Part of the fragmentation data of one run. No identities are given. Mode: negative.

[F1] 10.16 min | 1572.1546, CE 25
97.5833;166|97.9821;180|112.9845;251|253.2176;1000|279.2342;494|281.2506;374|305.2502;638|331.2662;261|365.0650;167|373.5107;188|516.6165;201|702.5502;382|794.5715;533

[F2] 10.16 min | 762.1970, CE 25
253.2181;1000|448.3220;26|466.3320;73|702.5472;412

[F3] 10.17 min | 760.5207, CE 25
253.2180;1000|255.2341;29|446.3035;27|464.3158;87|673.4887;22|700.5320;298

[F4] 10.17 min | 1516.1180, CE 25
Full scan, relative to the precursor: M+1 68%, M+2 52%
82.8771;95|108.8561;94|118.0329;91|170.2219;100|283.2452;439|303.2347;590|327.2343;1000|328.2406;123|438.3030;164|607.6834;103|722.5082;165|748.5347;521|772.5361;291|1206.8793;131

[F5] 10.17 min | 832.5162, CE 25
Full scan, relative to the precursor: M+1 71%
112.9851;202|134.0215;67|187.8818;66|192.0493;61|257.2281;183|283.2651;467|301.2188;1000|303.2334;98|480.3112;108|676.3298;78|764.5278;484

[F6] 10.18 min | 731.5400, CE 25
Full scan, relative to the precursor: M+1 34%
168.0423;61|224.0694;37|241.2181;74|242.2209;47|253.2184;238|254.2216;234|255.2335;450|256.2372;310|267.2340;1000|268.2375;729|268.2717;23|269.2497;78|270.2529;46|281.2504;117|282.2531;114|480.3114;30|481.3156;27|731.5455;357

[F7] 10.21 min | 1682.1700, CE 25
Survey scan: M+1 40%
75.0706;46|78.9583;47|87.1921;43|152.9951;51|223.0015;62|236.1605;53|241.0125;325|283.2656;305|284.2687;93|297.0399;58|305.2499;330|306.2529;99|419.2590;136|581.3113;103|594.1395;51|887.5708;955|888.5721;1000

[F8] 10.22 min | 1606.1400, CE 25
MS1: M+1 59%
78.9582;81|125.8852;43|152.9960;101|223.0019;78|241.0130;294|279.2344;75|283.2658;286|284.2683;91|303.2328;211|305.2500;325|306.2525;126|329.2515;77|419.2581;161|465.4671;45|581.3138;107|582.3114;43|752.5676;144|778.5754;172|833.9645;42|887.5707;895|888.5718;1000|1470.9003;45

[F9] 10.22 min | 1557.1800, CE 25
111.6706;118|112.2986;116|223.7319;129|242.2628;114|253.2180;1000|254.2221;338|266.2026;128|301.9007;191|303.2337;640|304.2360;215|329.2515;302|466.3345;134|702.5468;437|703.5535;357|778.5806;512|779.5819;528

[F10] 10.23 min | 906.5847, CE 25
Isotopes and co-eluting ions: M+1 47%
97.9894;43|112.9850;1000|116.9821;49|136.8712;40|717.4958;44

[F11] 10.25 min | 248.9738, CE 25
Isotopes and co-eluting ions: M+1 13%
84.9650;6|111.1152;7|238.1705;7|248.9740;1000

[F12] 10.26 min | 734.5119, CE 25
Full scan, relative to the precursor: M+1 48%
227.2020;1000|255.2349;223|257.2280;129|301.2178;701|303.2329;111|315.2343;417|329.2490;465|450.3012;150|558.2324;86|651.4457;94|674.5172;467|701.3341;87|734.5180;412

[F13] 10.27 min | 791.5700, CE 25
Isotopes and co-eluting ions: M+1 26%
241.2173;250|242.2215;140|253.2186;295|254.2215;290|255.2330;491|256.2380;234|267.2341;911|268.2374;607|281.2496;602|282.2526;469|285.2589;100|286.2633;85|301.2176;117|302.2227;105|303.2339;597|304.2383;548|307.2654;134|308.2697;95|329.2498;417|330.2532;376|723.5228;191|731.5488;1000

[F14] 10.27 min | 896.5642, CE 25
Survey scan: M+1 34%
79.9473;80|112.9850;1000|170.0984;92|301.9025;174|359.8753;90|732.0071;97|801.1498;88|858.5939;85

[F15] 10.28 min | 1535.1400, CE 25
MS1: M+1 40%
81.2003;279|87.1108;238|108.5301;263|111.2053;305|129.6994;261|173.8236;243|253.2180;1000|267.2335;309|277.7414;281|279.2339;352|281.2487;711|301.8883;272|304.2379;321|305.2498;542|474.8177;266|525.2009;273|702.5301;357|703.5569;476|706.1924;340

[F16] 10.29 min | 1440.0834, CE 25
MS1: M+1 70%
140.0110;26|196.0403;23|253.2181;74|259.2448;71|303.2340;1000|304.2390;25|418.2740;40|436.2852;171|672.4939;40|722.5162;469

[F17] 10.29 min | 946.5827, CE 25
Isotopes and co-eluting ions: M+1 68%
112.9848;1000|174.9564;77|292.9189;58|400.4566;61

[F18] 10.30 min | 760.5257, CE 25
78.9582;49|140.0120;26|152.9956;55|196.0388;25|229.1967;43|253.2181;1000|255.2343;90|281.2500;33|283.2423;225|327.2343;554|341.2518;21|391.2290;41|419.2619;32|432.2884;55|446.3071;31|450.3009;185|464.3165;88|673.4843;63|700.5330;312|760.5304;204

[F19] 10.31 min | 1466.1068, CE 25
78.9581;31|140.0110;33|148.8854;23|253.2182;127|259.2433;72|279.2337;27|281.2482;26|303.2341;1000|304.2359;58|305.2479;33|315.6735;23|329.2505;117|330.6619;28|418.2729;62|436.2857;143|672.4995;44|722.5149;431|723.5117;30|748.5278;80|849.7796;26|1276.0743;24

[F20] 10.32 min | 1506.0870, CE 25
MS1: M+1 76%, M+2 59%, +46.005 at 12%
227.2042;23|253.2180;287|259.2448;70|279.2344;35|301.9043;40|303.2340;1000|418.2752;60|436.2850;152|672.5026;61|702.5522;49|722.5161;416|728.5693;66

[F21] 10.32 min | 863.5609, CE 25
78.9580;66|152.9959;104|223.0011;71|241.0122;302|255.2334;65|281.2493;195|283.2657;214|297.0385;47|309.2809;86|311.2740;46|312.2773;38|329.2506;40|355.2661;342|356.2688;338|391.2289;33|419.2563;121|464.3174;76|465.3196;50|581.3099;62|599.3342;24|803.5829;260|863.5682;1000

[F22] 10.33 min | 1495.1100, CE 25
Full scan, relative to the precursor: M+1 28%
92.9650;57|100.0019;51|101.8939;54|253.2180;78|259.2454;71|301.9734;73|303.2344;1000|304.2380;397|329.2511;139|330.2539;74|422.7449;62|436.2842;127|722.5159;332|723.5198;364|850.5486;65

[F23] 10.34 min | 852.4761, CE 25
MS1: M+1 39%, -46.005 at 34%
105.0838;60|164.9266;153|223.9647;129|303.2344;402|329.2501;101|330.2525;95|331.2623;116|331.3183;52|433.1929;242|520.2368;564|792.5716;128|852.4744;1000

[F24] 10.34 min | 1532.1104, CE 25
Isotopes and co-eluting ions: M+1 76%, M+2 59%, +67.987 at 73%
85.6760;28|120.3061;23|173.5927;25|207.1665;32|214.3297;28|253.2181;148|259.2444;63|279.2351;92|284.5367;29|301.9493;84|303.2340;1000|329.2497;270|355.6642;34|418.2778;50|436.2876;161|722.5137;379|728.5610;42|748.5296;146

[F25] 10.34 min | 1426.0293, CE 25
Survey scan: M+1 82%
78.9515;39|121.0130;37|217.8886;48|253.2190;124|255.2342;93|267.2341;280|301.9067;62|303.2340;1000|436.2875;127|470.6682;43|702.5146;157|722.5179;360

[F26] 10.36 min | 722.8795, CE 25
259.2438;78|303.2339;1000|304.2372;126|418.2750;44|436.2845;132|437.2876;22

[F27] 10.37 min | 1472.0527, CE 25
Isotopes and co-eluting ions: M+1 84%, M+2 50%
78.9582;26|140.0113;29|259.2436;88|267.2346;26|285.2599;44|303.2341;1000|329.2500;572|418.2750;59|436.2847;178|462.3019;23|722.5159;316|748.5318;395

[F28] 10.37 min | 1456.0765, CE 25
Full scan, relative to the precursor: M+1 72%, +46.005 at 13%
78.9583;22|253.2190;49|259.2429;67|303.2339;1000|304.2389;36|418.2736;43|436.2849;148|722.5161;392|723.5212;22

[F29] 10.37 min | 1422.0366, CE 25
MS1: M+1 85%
140.0110;60|253.2181;1000|301.9597;66|303.2340;720|329.2500;449|436.2857;157|462.3033;77|672.5007;189|698.5201;152|722.5176;233|748.5316;331|778.6912;59

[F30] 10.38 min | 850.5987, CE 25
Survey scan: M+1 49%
113.0820;32|118.9456;35|283.2439;384|285.2603;49|311.7429;37|327.2343;937|329.2501;1000|460.3222;49|462.3394;43|478.3326;109|480.3515;212|790.5792;946

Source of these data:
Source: Homo sapiens
MS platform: ABI Sciex 6600 TripleTOF
Genotype: circLARP2 knockout
Strain: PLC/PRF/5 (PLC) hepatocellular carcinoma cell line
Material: Cultured cells
Sample: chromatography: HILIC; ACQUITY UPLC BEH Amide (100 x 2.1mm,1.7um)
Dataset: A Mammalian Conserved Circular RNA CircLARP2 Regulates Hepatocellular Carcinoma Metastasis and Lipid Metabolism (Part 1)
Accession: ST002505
